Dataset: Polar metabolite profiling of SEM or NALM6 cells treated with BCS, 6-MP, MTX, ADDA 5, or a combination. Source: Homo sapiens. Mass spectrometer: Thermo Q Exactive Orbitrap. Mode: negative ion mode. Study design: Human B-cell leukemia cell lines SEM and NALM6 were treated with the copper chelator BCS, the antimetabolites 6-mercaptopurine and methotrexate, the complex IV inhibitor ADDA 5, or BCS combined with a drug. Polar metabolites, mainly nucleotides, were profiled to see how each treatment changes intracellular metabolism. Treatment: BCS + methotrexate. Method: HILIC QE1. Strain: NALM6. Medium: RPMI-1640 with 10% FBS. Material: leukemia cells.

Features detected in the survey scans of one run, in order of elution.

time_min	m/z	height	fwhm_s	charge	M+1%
9.71	368.009	1.4e6	3	-	-
9.71	394.032	1.2e6	8	-	-
9.71	361.023	1.1e6	4	1	13
9.71	427.959	9.9e5	6	-	-
9.71	247.027	9.5e5	4	-	-
9.71	381.982	9.2e5	6	1	10
9.71	321.028	7.9e5	4	-	-
9.71	227.961	7.4e5	4	-	-
9.71	274.026	6.7e5	4	-	-
9.71	332.032	6.3e5	6	-	-
9.71	289.033	6.1e5	4	-	-
9.71	335.976	6.0e5	5	-	-
9.71	428.950	6.0e5	6	-	-
9.71	305.033	6.0e5	5	-	-
9.71	350.042	5.4e5	4	-	-
9.71	365.018	5.1e5	4	-	-
9.71	242.055	4.6e5	4	-	-
9.71	365.036	4.4e5	5	-	-
9.71	369.032	4.3e5	5	-	-
9.82	161.046	1.4e6	7	-	-
9.82	172.958	5.7e5	8	-	-
9.82	121.041	4.2e5	7	-	-
9.85	306.986	6.0e6	3	1	13
9.85	392.017	5.4e6	4	-	-
9.85	407.028	5.1e6	3	1	16
9.85	349.023	4.8e6	4	1	12
9.85	138.020	4.2e6	8	1	6
9.85	106.996	3.3e6	5	-	-
9.85	302.052	3.2e6	4	1	14
9.85	257.982	3.0e6	5	1	12
9.85	170.994	2.8e6	8	-	-
9.85	365.084	2.8e6	3	1	12
9.85	382.966	2.7e6	4	1	8
9.85	425.039	2.5e6	3	1	15
9.85	123.999	2.2e6	8	-	-
9.85	266.089	1.4e6	3	1	13
9.85	88.004	1.4e6	8	-	-
9.85	406.032	1.4e6	4	-	-
9.85	122.025	1.4e6	8	-	-
9.85	335.017	1.3e6	4	1	13
9.85	379.966	1.3e6	4	1	8
9.85	348.026	1.3e6	4	-	-
9.85	192.052	1.3e6	7	-	-
9.85	465.089	1.2e6	7	1	18
9.85	335.976	1.2e6	4	1	5
9.85	379.033	1.2e6	4	1	12
9.85	338.074	1.2e6	3	-	-
9.85	129.031	1.2e6	8	-	-
9.85	381.982	1.2e6	3	1	14
9.85	391.033	1.1e6	4	-	-
9.85	227.961	1.0e6	5	-	-
9.85	155.993	1.0e6	8	-	-
9.85	376.022	9.9e5	4	-	-
9.85	321.047	9.9e5	5	1	11
9.85	243.063	9.9e5	8	-	-
9.85	351.038	9.6e5	3	-	-
9.85	289.034	8.2e5	6	-	-
9.85	335.074	7.8e5	4	1	14
9.85	74.025	7.4e5	8	-	-
9.85	361.023	7.3e5	6	-	-
9.85	294.084	6.6e5	3	-	-
9.85	112.012	6.4e5	6	-	-
9.85	118.015	6.2e5	6	-	-
9.85	394.032	5.7e5	4	-	-
9.85	198.005	5.6e5	8	-	-
9.85	424.043	5.5e5	4	-	-
9.85	226.036	5.5e5	4	-	-
9.85	365.037	5.4e5	4	-	-
9.85	293.177	5.3e5	3	-	-
9.85	85.004	5.2e5	8	-	-
9.85	277.038	5.2e5	4	-	-
9.85	86.025	5.0e5	10	-	-
9.85	146.010	5.0e5	8	-	-
9.85	154.981	4.9e5	8	-	-
9.85	277.057	4.7e5	3	-	-
9.85	228.997	4.7e5	3	-	-
9.85	332.063	4.6e5	4	-	-
9.85	185.987	4.6e5	8	-	-
9.85	170.010	4.5e5	8	-	-
9.85	305.033	4.4e5	3	-	-
9.85	276.987	4.4e5	3	-	-
9.85	168.984	4.3e5	8	-	-
9.85	125.025	4.2e5	7	-	-
9.93	393.013	5.3e6	4	-	-
9.93	127.004	3.9e6	10	-	-
9.93	578.960	2.3e6	9	-	-
9.93	365.085	1.9e6	7	-	-
10.01	174.017	1.1e6	21	-	-
10.01	73.017	5.8e5	11	-	-
10.03	437.019	1.9e6	12	-	-
10.12	393.013	6.3e6	4	1	11
10.12	426.955	6.2e6	4	-	-
10.12	127.004	5.8e6	6	-	-
10.12	306.986	4.9e6	4	1	15
10.12	163.025	4.7e6	6	-	-
10.12	351.038	4.1e6	4	1	9
10.12	263.476	3.9e6	5	2	22
10.12	368.009	3.7e6	5	-	-
10.12	426.022	3.6e6	5	1	13
10.12	578.960	3.6e6	3	-	-
10.12	456.994	3.5e6	4	1	19
10.12	75.009	3.2e6	6	-	-
10.12	379.033	2.9e6	5	1	11
10.12	307.048	2.7e6	5	1	9
10.12	257.982	2.6e6	4	1	12
10.12	527.958	2.6e6	5	1	26
10.12	407.028	2.4e6	4	1	12
10.12	279.053	2.2e6	4	1	14
10.12	110.025	2.1e6	6	-	-
10.12	89.025	1.9e6	6	-	-
10.12	332.063	1.8e6	4	1	13
10.12	392.016	1.8e6	5	-	-
10.12	382.966	1.7e6	4	1	13
10.12	302.052	1.6e6	5	1	15
10.12	99.009	1.5e6	11	-	-
10.12	458.041	1.5e6	5	1	13
10.12	87.009	1.4e6	6	-	-
10.12	415.038	1.3e6	8	1	17
10.12	136.040	1.3e6	6	-	-
10.12	228.997	1.3e6	5	1	8
10.12	335.017	1.1e6	5	1	21
10.12	173.009	1.1e6	11	-	-
10.12	565.049	1.0e6	4	1	23
10.12	366.971	8.7e5	5	-	-
10.12	350.042	8.7e5	5	-	-
10.12	255.233	8.1e5	5	-	-
10.12	129.031	8.0e5	16	-	-
10.12	227.961	7.7e5	4	-	-
10.12	381.982	7.6e5	5	-	-
10.12	264.474	7.5e5	5	-	-
10.12	378.037	6.5e5	5	-	-
10.12	362.052	6.5e5	6	-	-
10.12	306.052	6.3e5	5	-	-
10.12	580.955	6.3e5	5	-	-
10.12	239.004	6.0e5	6	-	-
10.12	364.991	5.7e5	4	-	-
10.12	367.487	5.6e5	5	2	23
10.12	406.032	5.5e5	4	-	-
10.12	338.074	5.3e5	5	-	-
10.12	293.177	5.2e5	3	-	-
10.12	289.116	5.0e5	5	-	-
10.12	602.988	4.9e5	5	1	45
10.12	310.989	4.7e5	5	-	-
10.12	438.983	4.4e5	8	-	-
10.12	559.909	4.4e5	5	-	-
10.12	279.450	4.3e5	6	-	-
10.12	366.069	4.2e5	6	-	-
10.17	128.012	4.2e5	8	-	-
10.20	174.017	1.2e6	6	-	-
10.20	103.004	7.7e5	18	-	-
10.20	144.006	4.4e5	6	-	-
10.23	208.018	1.5e6	5	-	-
10.25	134.047	8.6e5	21	-	-
10.28	368.009	3.4e6	5	1	15
10.28	426.022	2.0e6	5	-	-
10.28	393.013	1.7e6	6	-	-
10.28	263.476	1.7e6	5	-	-
10.28	257.982	1.3e6	5	-	-
10.28	456.994	1.1e6	5	-	-
10.28	437.019	1.1e6	5	-	-
10.28	335.074	8.7e5	5	-	-
10.28	366.971	8.3e5	5	-	-
10.28	228.997	8.3e5	3	-	-
10.28	255.233	7.4e5	5	-	-
10.28	350.042	5.0e5	8	-	-
10.28	559.909	4.9e5	4	-	-
10.28	576.031	4.5e5	8	-	-
10.33	175.025	7.1e6	34	-	-
10.33	357.970	6.2e6	3	1	14
10.33	368.009	4.7e6	3	1	12
10.33	306.986	4.1e6	3	1	16
10.33	393.013	3.2e6	4	1	9
10.33	407.028	2.7e6	3	1	12
10.33	106.996	2.7e6	21	-	-
10.33	351.038	2.4e6	4	1	9
10.33	257.982	2.2e6	3	1	24
10.33	123.999	2.0e6	33	-	-
10.33	426.022	2.0e6	3	-	-
10.33	426.955	1.6e6	3	-	-
10.33	456.994	1.4e6	3	1	14
10.33	379.033	1.3e6	4	1	17
10.33	335.074	1.2e6	3	1	11
10.33	437.019	1.1e6	3	-	-
10.33	228.997	1.1e6	3	-	-
10.33	263.476	1.1e6	3	2	32
10.33	135.035	1.1e6	8	-	-
10.33	425.039	1.1e6	4	-	-
10.33	142.999	1.0e6	26	-	-
10.33	335.017	9.6e5	4	-	-
10.33	279.053	9.5e5	5	-	-
10.33	158.010	8.9e5	11	-	-
10.33	114.020	8.7e5	15	-	-
10.33	155.993	8.2e5	31	-	-
10.33	307.048	7.9e5	5	-	-
10.33	302.052	7.5e5	4	1	14
10.33	172.958	6.7e5	6	-	-
10.33	157.026	6.6e5	21	-	-
10.33	406.032	6.4e5	5	-	-
10.33	157.012	6.3e5	29	-	-
10.33	152.989	5.7e5	36	-	-
10.33	259.023	5.3e5	5	-	-
10.33	365.084	5.2e5	3	-	-
10.33	364.991	5.0e5	3	-	-
10.33	152.035	4.8e5	36	-	-
10.33	372.004	4.7e5	3	-	-
10.33	156.030	4.7e5	8	-	-
10.33	421.043	4.6e5	4	-	-
10.33	409.100	4.6e5	5	-	-
10.33	239.004	4.4e5	5	-	-
10.33	362.085	4.3e5	5	-	-
10.33	405.041	4.2e5	4	1	25
10.33	381.982	4.2e5	5	-	-
10.33	197.003	4.2e5	36	-	-
10.39	357.970	3.8e6	5	-	-
10.39	228.997	7.0e5	5	1	7
10.39	85.030	5.2e5	24	-	-
10.42	505.989	4.8e6	5	1	11
10.42	306.986	3.3e6	4	-	-
10.42	138.020	2.6e6	36	-	-
10.42	257.982	1.6e6	5	-	-
10.42	368.009	1.6e6	5	-	-
10.42	407.028	1.5e6	4	-	-
10.42	255.233	9.2e5	4	-	-
10.42	263.476	8.1e5	5	-	-
10.42	426.955	7.4e5	9	-	-
10.42	341.073	6.3e5	4	1	9
10.42	456.994	5.1e5	6	-	-
10.47	357.970	2.6e6	6	-	-
10.50	94.981	3.6e6	8	-	-
10.50	96.970	8.8e5	11	-	-
10.50	188.020	7.2e5	20	-	-
10.50	154.999	7.0e5	18	-	-
10.50	191.020	6.4e5	8	-	-
10.50	80.965	6.0e5	11	-	-
10.50	72.993	5.9e5	11	-	-
10.50	137.034	4.5e5	10	-	-
10.52	334.011	2.0e6	10	-	-
10.52	149.009	5.7e5	10	-	-
10.54	246.991	9.3e5	8	1	8
10.54	263.022	5.6e5	14	1	12
10.58	145.014	5.5e6	36	-	-
10.58	169.992	2.2e6	36	-	-
10.58	422.039	2.0e6	11	-	-
10.58	115.004	2.0e6	42	1	5
10.58	73.017	1.5e6	7	-	-
10.58	257.982	1.4e6	10	-	-
10.58	136.040	1.0e6	36	-	-
10.58	88.004	9.6e5	24	-	-
10.58	103.004	9.5e5	13	-	-
10.58	126.020	9.2e5	36	-	-
10.58	366.971	8.8e5	11	1	22
10.58	76.988	8.5e5	8	-	-
10.58	255.233	8.4e5	10	1	22
10.58	134.048	8.2e5	15	-	-
10.58	335.074	5.7e5	5	-	-
10.58	200.998	5.2e5	31	-	-
10.58	364.991	5.2e5	5	1	22
10.58	129.031	5.0e5	16	-	-
10.58	283.265	4.8e5	4	1	18
10.66	335.007	6.5e6	3	-	-
10.66	128.035	6.4e6	10	-	-
10.66	422.027	5.9e6	3	-	-
10.66	306.986	4.0e6	3	1	10
10.66	404.028	3.4e6	3	1	13
10.66	127.999	2.9e6	21	-	-
10.66	422.040	2.6e6	3	-	-
10.66	578.960	2.1e6	4	1	21
10.66	505.989	1.9e6	3	-	-
10.66	424.042	1.9e6	5	-	-
10.66	334.011	1.8e6	3	-	-
10.66	257.982	1.5e6	4	1	16
10.66	407.028	1.2e6	3	-	-
10.66	351.038	1.2e6	4	1	10
10.66	406.044	1.1e6	5	-	-
10.66	382.966	1.1e6	4	-	-
10.66	362.085	1.0e6	4	-	-
10.66	337.022	1.0e6	5	-	-
10.66	357.971	1.0e6	3	-	-
10.66	517.998	9.8e5	4	-	-
10.66	335.017	9.1e5	3	-	-
10.66	335.074	9.0e5	3	1	16
10.66	366.971	8.6e5	4	1	14
10.66	403.032	8.4e5	3	-	-
10.66	255.233	8.0e5	4	-	-
10.66	261.949	7.1e5	14	1	8
10.66	170.010	7.0e5	34	-	-
10.66	424.055	6.5e5	5	-	-
10.66	421.043	6.3e5	18	-	-
10.66	334.023	5.1e5	3	-	-
10.66	316.012	5.0e5	3	-	-
10.66	409.099	4.9e5	4	-	-
10.66	364.991	4.8e5	4	-	-
10.66	259.985	4.5e5	3	-	-
10.66	426.023	4.5e5	3	-	-
10.66	228.997	4.5e5	3	-	-
10.66	363.069	4.4e5	3	-	-
10.69	88.988	2.1e6	16	-	-
10.74	423.023	6.0e6	3	1	11
10.74	424.043	4.2e6	3	-	-
10.74	578.960	3.6e6	3	1	24
10.74	426.058	3.3e6	3	-	-
10.74	306.986	3.3e6	3	1	12
10.74	337.023	2.3e6	3	1	9
10.74	406.044	2.2e6	3	1	13
10.74	362.085	2.2e6	3	1	12
10.74	313.005	2.2e6	3	1	5
10.74	505.989	1.7e6	3	-	-
10.74	257.982	1.6e6	3	1	20
10.74	424.055	1.5e6	3	-	-
10.74	422.027	1.5e6	3	-	-
10.74	517.998	1.4e6	3	1	22
10.74	382.966	1.2e6	3	1	16
10.74	335.007	1.2e6	3	-	-
10.74	409.044	1.1e6	3	1	7
10.74	404.028	8.9e5	3	-	-
10.74	422.040	8.8e5	3	-	-
10.74	335.017	8.7e5	3	-	-
10.74	357.970	7.1e5	3	-	-
10.74	155.000	6.9e5	13	-	-
10.74	255.233	6.5e5	3	-	-
10.74	267.036	6.5e5	4	1	12
10.74	546.988	6.1e5	4	1	32
10.74	235.027	5.9e5	4	-	-
10.74	335.063	5.9e5	3	-	-
10.74	441.050	5.7e5	3	1	6
10.74	405.048	5.5e5	4	-	-
10.74	335.074	5.2e5	3	-	-
10.74	383.017	5.2e5	4	1	14
10.74	312.008	5.2e5	3	-	-
10.74	407.028	4.9e5	3	-	-
10.74	336.058	4.8e5	4	-	-
10.74	381.049	4.5e5	4	-	-
10.74	426.023	4.5e5	3	1	17
10.74	363.069	4.3e5	3	1	3
10.77	220.940	8.0e5	3	-	-
10.85	304.996	3.0e6	11	1	8
10.85	304.000	6.9e5	11	-	-
10.85	322.972	6.5e5	9	-	-
10.91	147.030	5.4e6	21	-	-
10.91	94.981	4.1e6	13	-	-
10.91	133.014	1.2e6	13	-	-
10.91	132.995	7.7e5	8	-	-
10.91	110.970	6.7e5	10	-	-
10.91	204.980	6.6e5	8	-	-
10.91	200.966	6.4e5	8	-	-
10.91	278.016	6.1e5	10	-	-
10.91	202.942	5.3e5	10	-	-
10.93	298.917	6.6e6	7	-	-
10.93	306.016	3.0e6	9	-	-
10.93	80.965	1.1e6	10	-	-
10.93	129.031	1.1e6	8	-	-
10.93	96.970	1.0e6	8	-	-
10.93	263.022	9.7e5	9	1	8
10.93	296.026	9.0e5	5	1	6
10.93	233.011	7.0e5	10	1	8
10.93	226.932	6.7e5	7	-	-
10.93	245.011	6.4e5	8	-	-
10.93	299.916	6.2e5	7	1	21
10.93	221.939	5.6e5	7	-	-
10.93	161.009	4.8e5	10	-	-
10.93	74.025	4.8e5	8	-	-
10.93	85.004	4.6e5	10	-	-
11.01	174.017	5.5e5	7	-	-
11.01	255.233	5.0e5	7	-	-
11.04	148.955	3.9e6	10	-	-
11.07	133.014	1.8e6	15	-	-
11.07	132.995	7.8e5	7	-	-
11.07	278.016	7.2e5	8	1	10
11.10	175.025	6.5e6	11	1	5
11.10	209.030	5.9e6	10	-	-
11.10	129.019	5.2e6	16	1	5
11.10	105.019	3.1e6	10	1	4
11.10	306.986	2.1e6	5	1	11
11.10	106.996	2.1e6	10	-	-
11.10	111.009	2.0e6	8	-	-
11.10	235.010	1.8e6	7	1	8
11.10	96.970	1.3e6	13	-	-
11.10	123.999	1.3e6	11	-	-
11.10	191.020	1.2e6	13	-	-
11.10	88.004	1.2e6	16	-	-
11.10	118.999	1.2e6	13	-	-
11.10	87.009	1.2e6	15	-	-
11.10	257.982	1.2e6	5	-	-
11.10	117.019	1.2e6	15	-	-
11.10	127.999	1.1e6	10	-	-
11.10	116.983	1.0e6	13	-	-
11.10	382.966	9.6e5	8	-	-
11.10	210.973	8.8e5	10	-	-
11.10	335.063	8.7e5	5	1	11
11.10	110.970	8.6e5	13	-	-
11.10	289.001	8.5e5	8	-	-
11.10	366.971	8.2e5	5	-	-
11.10	207.015	7.4e5	15	-	-
11.10	313.005	7.0e5	6	-	-
11.10	255.233	6.7e5	5	1	16
11.10	169.014	6.6e5	15	-	-
11.10	166.015	6.5e5	15	-	-
11.10	296.026	5.9e5	8	-	-
11.10	335.017	5.9e5	5	-	-
11.10	304.012	5.6e5	8	1	11
